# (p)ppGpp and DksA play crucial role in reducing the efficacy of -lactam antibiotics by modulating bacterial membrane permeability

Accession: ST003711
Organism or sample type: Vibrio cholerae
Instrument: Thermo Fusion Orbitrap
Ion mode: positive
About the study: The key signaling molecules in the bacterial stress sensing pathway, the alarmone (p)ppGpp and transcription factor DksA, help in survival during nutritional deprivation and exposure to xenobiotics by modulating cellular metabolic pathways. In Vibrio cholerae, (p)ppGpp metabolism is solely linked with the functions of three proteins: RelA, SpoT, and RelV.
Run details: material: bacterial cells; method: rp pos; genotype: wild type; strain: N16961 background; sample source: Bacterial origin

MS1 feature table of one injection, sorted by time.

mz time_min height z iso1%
209.1148 6.42 5.8e3 - -
316.1332 6.42 5.7e3 - -
169.0471 6.42 5.6e3 - -
169.0858 6.45 2.2e4 - -
225.1824 6.45 1.3e4 - -
223.1693 6.45 9.9e3 - -
144.1019 6.45 7.7e3 - -
159.1128 6.45 7.4e3 - -
105.0397 6.45 7.1e3 - -
469.0993 6.45 6.3e3 - -
194.1468 6.45 5.3e3 - -
100.0394 6.45 4.7e3 - -
167.0131 6.48 4.9e4 - -
165.0909 6.48 1.7e4 - -
132.0656 6.48 1.5e4 - -
340.7027 6.48 1.1e4 - -
235.1904 6.48 5.3e3 - -
197.1173 6.48 5.0e3 - -
273.0945 6.51 2.9e4 - -
141.0910 6.51 2.2e4 - -
268.1391 6.51 1.3e4 - -
195.1228 6.51 1.2e4 - -
468.1019 6.51 8.4e3 - -
241.1798 6.51 7.2e3 - -
177.9559 6.51 5.7e3 - -
141.0547 6.51 5.6e3 - -
237.1851 6.51 5.2e3 - -
333.2028 6.54 2.0e4 - -
372.1056 6.54 1.4e4 - -
159.1016 6.54 1.3e4 - -
191.0679 6.54 1.1e4 - -
259.1904 6.54 6.5e3 - -
267.2319 6.54 5.5e3 - -
327.2014 6.57 3.9e4 - -
256.2352 6.57 1.3e4 - -
226.1590 6.57 6.9e3 - -
239.1489 6.57 6.0e3 - -
257.2112 6.57 5.9e3 - -
191.1794 6.57 5.7e3 - -
142.0863 6.57 5.4e3 - -
428.3818 6.60 6.4e3 - -
125.1325 6.60 5.9e3 - -
239.0761 6.60 5.2e3 - -
165.0909 6.63 1.8e4 - -
476.2247 6.63 1.7e4 - -
252.1886 6.63 6.9e3 - -
521.8165 6.66 4.5e4 - -
334.1761 6.66 3.4e4 - -
288.1918 6.66 1.4e4 - -
284.9286 6.66 7.1e3 - -
179.1062 6.66 5.5e3 - -
153.0339 6.69 3.4e4 - -
193.0835 6.69 9.2e3 - -
104.0707 6.69 7.4e3 - -
127.9794 6.69 7.3e3 - -
172.0968 6.69 7.0e3 - -
137.0295 6.69 6.1e3 - -
278.1832 6.69 4.8e3 - -
116.1071 6.72 1.3e4 - -
255.1955 6.72 7.9e3 - -
163.0748 6.72 6.9e3 - -
143.9590 6.72 6.3e3 - -
185.0784 6.75 2.5e4 - -
473.2245 6.75 2.5e4 - -
165.0522 6.75 1.0e4 - -
129.0545 6.75 9.2e3 - -
163.0965 6.75 9.2e3 - -
191.1430 6.75 7.6e3 - -
225.1474 6.75 6.9e3 - -
143.0703 6.78 2.6e4 - -
302.1444 6.78 5.9e3 - -
237.2213 6.81 1.5e4 - -
479.1434 6.81 8.2e3 - -
209.0784 6.81 6.6e3 - -
237.1851 6.81 6.4e3 - -
174.0761 6.81 5.1e3 - -
216.1287 6.81 4.9e3 - -
171.0992 6.84 1.6e4 - -
259.2268 6.84 8.6e3 - -
144.1100 6.84 4.8e3 - -
181.0287 6.87 3.4e4 - -
125.0598 6.87 2.7e4 - -
392.2181 6.87 2.3e4 - -
141.0910 6.87 2.3e4 - -
302.2075 6.87 1.7e4 - -
226.0975 6.87 7.9e3 - -
88.9685 6.87 6.3e3 - -
113.0346 6.87 5.6e3 - -
95.0605 6.87 5.3e3 - -
148.9758 6.90 4.0e4 - -
346.1973 6.90 2.0e4 - -
209.1900 6.90 1.2e4 - -
167.0680 6.90 1.1e4 - -
234.9462 6.90 6.8e3 - -
141.0547 6.90 6.6e3 - -
415.2190 6.93 1.6e4 - -
173.0808 6.96 1.5e4 - -
195.0628 6.96 1.1e4 - -
161.0961 6.96 7.7e3 - -
159.1380 6.96 7.3e3 - -
